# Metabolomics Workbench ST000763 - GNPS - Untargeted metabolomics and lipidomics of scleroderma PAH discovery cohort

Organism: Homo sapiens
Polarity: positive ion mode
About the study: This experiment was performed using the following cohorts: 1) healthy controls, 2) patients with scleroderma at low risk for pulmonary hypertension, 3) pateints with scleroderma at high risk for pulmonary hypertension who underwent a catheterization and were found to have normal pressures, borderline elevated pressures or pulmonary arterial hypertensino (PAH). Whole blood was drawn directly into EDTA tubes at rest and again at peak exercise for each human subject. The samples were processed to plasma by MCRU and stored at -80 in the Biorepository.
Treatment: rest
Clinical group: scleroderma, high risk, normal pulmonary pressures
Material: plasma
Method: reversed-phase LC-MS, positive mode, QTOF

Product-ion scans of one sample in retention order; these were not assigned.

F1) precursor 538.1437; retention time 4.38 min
<pre>
m/z:88.1160, rel_int:4.6
m/z:191.0029, rel_int:7.4
m/z:207.0317, rel_int:46.8
m/z:223.0616, rel_int:83.7
m/z:265.0226, rel_int:3.8
m/z:281.0502, rel_int:100.0
m/z:297.0895, rel_int:14.2
m/z:299.0648, rel_int:23.2
m/z:415.9240, rel_int:3.8
m/z:503.1005, rel_int:14.0
m/z:505.1039, rel_int:3.1
m/z:521.0879, rel_int:3.2
m/z:521.1213, rel_int:30.9
m/z:538.1407, rel_int:51.1
</pre>

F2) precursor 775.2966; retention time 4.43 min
<pre>
m/z:184.0731, rel_int:10.5
m/z:185.0759, rel_int:2.0
m/z:614.1806, rel_int:2.2
m/z:616.1761, rel_int:100.0
m/z:655.1190, rel_int:2.6
m/z:676.1795, rel_int:1.5
m/z:715.1089, rel_int:1.3
m/z:715.1465, rel_int:2.5
m/z:715.2840, rel_int:7.6
m/z:756.5547, rel_int:1.9
m/z:757.5574, rel_int:44.8
m/z:775.3004, rel_int:6.0
</pre>

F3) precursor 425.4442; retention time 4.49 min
<pre>
m/z:88.0762, rel_int:25.3
m/z:88.0884, rel_int:5.3
m/z:88.1132, rel_int:100.0
m/z:102.1283, rel_int:2.6
m/z:151.1508, rel_int:1.4
m/z:155.0144, rel_int:1.9
m/z:161.1344, rel_int:1.9
m/z:239.1488, rel_int:4.4
m/z:240.1502, rel_int:2.9
m/z:324.2355, rel_int:2.7
m/z:324.3193, rel_int:2.7
m/z:342.2435, rel_int:1.4
m/z:365.1831, rel_int:1.4
m/z:408.3381, rel_int:3.8
</pre>

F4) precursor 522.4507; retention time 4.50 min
<pre>
m/z:83.0886, rel_int:1.9
m/z:88.0742, rel_int:1.6
m/z:88.1138, rel_int:49.8
m/z:89.0575, rel_int:3.9
m/z:132.1070, rel_int:3.6
m/z:132.1381, rel_int:23.9
m/z:163.0779, rel_int:2.7
m/z:361.3296, rel_int:3.9
m/z:435.2460, rel_int:7.2
m/z:435.3491, rel_int:11.6
m/z:487.3817, rel_int:3.1
m/z:487.3961, rel_int:15.0
m/z:505.4148, rel_int:4.7
m/z:522.4563, rel_int:100.0
</pre>

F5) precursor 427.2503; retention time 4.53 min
<pre>
m/z:88.1139, rel_int:1.5
m/z:101.1153, rel_int:1.9
m/z:162.9781, rel_int:3.1
m/z:164.9829, rel_int:12.7
m/z:178.9984, rel_int:23.3
m/z:180.9810, rel_int:1.5
m/z:194.9907, rel_int:4.2
m/z:247.0614, rel_int:12.5
m/z:261.0796, rel_int:3.5
m/z:329.1411, rel_int:3.7
m/z:340.2314, rel_int:2.0
m/z:410.2134, rel_int:1.1
m/z:410.4250, rel_int:1.1
m/z:427.2514, rel_int:100.0
</pre>

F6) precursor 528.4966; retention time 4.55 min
<pre>
m/z:88.1152, rel_int:3.9
m/z:100.1131, rel_int:42.6
m/z:153.0475, rel_int:2.3
m/z:185.1550, rel_int:7.5
m/z:389.3361, rel_int:14.0
m/z:391.3582, rel_int:5.5
m/z:429.3909, rel_int:9.5
m/z:479.3731, rel_int:6.0
m/z:487.3479, rel_int:6.1
m/z:487.3816, rel_int:3.0
m/z:493.4646, rel_int:2.0
m/z:511.4115, rel_int:6.2
m/z:511.4322, rel_int:6.2
m/z:528.4992, rel_int:100.0
</pre>

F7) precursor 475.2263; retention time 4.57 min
<pre>
m/z:147.0215, rel_int:7.3
m/z:148.0234, rel_int:3.8
m/z:223.0529, rel_int:2.8
m/z:271.2047, rel_int:3.5
m/z:279.1135, rel_int:3.6
m/z:305.0334, rel_int:3.1
m/z:335.1752, rel_int:7.7
m/z:361.0937, rel_int:5.4
m/z:362.1020, rel_int:3.9
m/z:363.1030, rel_int:6.5
m/z:417.1623, rel_int:13.9
m/z:418.1620, rel_int:30.3
m/z:419.1651, rel_int:100.0
m/z:475.2258, rel_int:65.7
</pre>

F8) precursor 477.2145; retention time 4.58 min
<pre>
m/z:159.0801, rel_int:3.5
m/z:193.0413, rel_int:3.0
m/z:205.0420, rel_int:2.3
m/z:213.1634, rel_int:4.3
m/z:215.1427, rel_int:12.1
m/z:223.0517, rel_int:18.0
m/z:243.1746, rel_int:5.0
m/z:271.2057, rel_int:20.4
m/z:279.1142, rel_int:30.6
m/z:305.0340, rel_int:18.3
m/z:335.1779, rel_int:62.5
m/z:361.0973, rel_int:41.7
m/z:417.1596, rel_int:100.0
m/z:477.2174, rel_int:6.6
</pre>

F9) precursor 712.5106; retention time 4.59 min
<pre>
m/z:88.1132, rel_int:16.7
m/z:89.1172, rel_int:1.3
m/z:119.0847, rel_int:1.2
m/z:184.0708, rel_int:1.7
m/z:439.3629, rel_int:1.4
m/z:505.3549, rel_int:1.5
m/z:621.2972, rel_int:1.0
m/z:621.3148, rel_int:2.5
m/z:625.4189, rel_int:3.7
m/z:627.4274, rel_int:1.2
m/z:643.2940, rel_int:4.0
m/z:652.1532, rel_int:4.7
m/z:694.3694, rel_int:5.1
m/z:712.5090, rel_int:100.0
</pre>

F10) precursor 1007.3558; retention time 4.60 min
<pre>
m/z:315.0574, rel_int:0.9
m/z:463.0518, rel_int:1.7
m/z:479.0815, rel_int:4.5
m/z:616.1763, rel_int:6.1
m/z:617.1768, rel_int:5.9
m/z:621.3099, rel_int:0.7
m/z:643.2958, rel_int:1.0
m/z:895.2327, rel_int:30.7
m/z:895.2974, rel_int:0.8
m/z:951.3008, rel_int:23.7
m/z:1007.3577, rel_int:100.0
</pre>

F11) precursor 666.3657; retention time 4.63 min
<pre>
m/z:223.0515, rel_int:1.5
m/z:271.2059, rel_int:1.4
m/z:279.1144, rel_int:1.8
m/z:335.1760, rel_int:2.6
m/z:433.1528, rel_int:3.0
m/z:453.1221, rel_int:3.3
m/z:509.1844, rel_int:11.9
m/z:565.2469, rel_int:9.3
m/z:621.3085, rel_int:100.0
m/z:666.3665, rel_int:76.0
</pre>

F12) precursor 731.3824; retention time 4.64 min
<pre>
m/z:111.0918, rel_int:45.3
m/z:184.0742, rel_int:32.7
m/z:321.2638, rel_int:3.0
m/z:414.2997, rel_int:47.5
m/z:463.3232, rel_int:11.5
m/z:590.4747, rel_int:5.2
m/z:621.2900, rel_int:5.6
m/z:643.2846, rel_int:95.7
m/z:644.2845, rel_int:2.7
m/z:696.5584, rel_int:31.6
m/z:713.4696, rel_int:2.9
m/z:713.4913, rel_int:6.4
m/z:714.5596, rel_int:46.7
m/z:731.3865, rel_int:100.0
</pre>
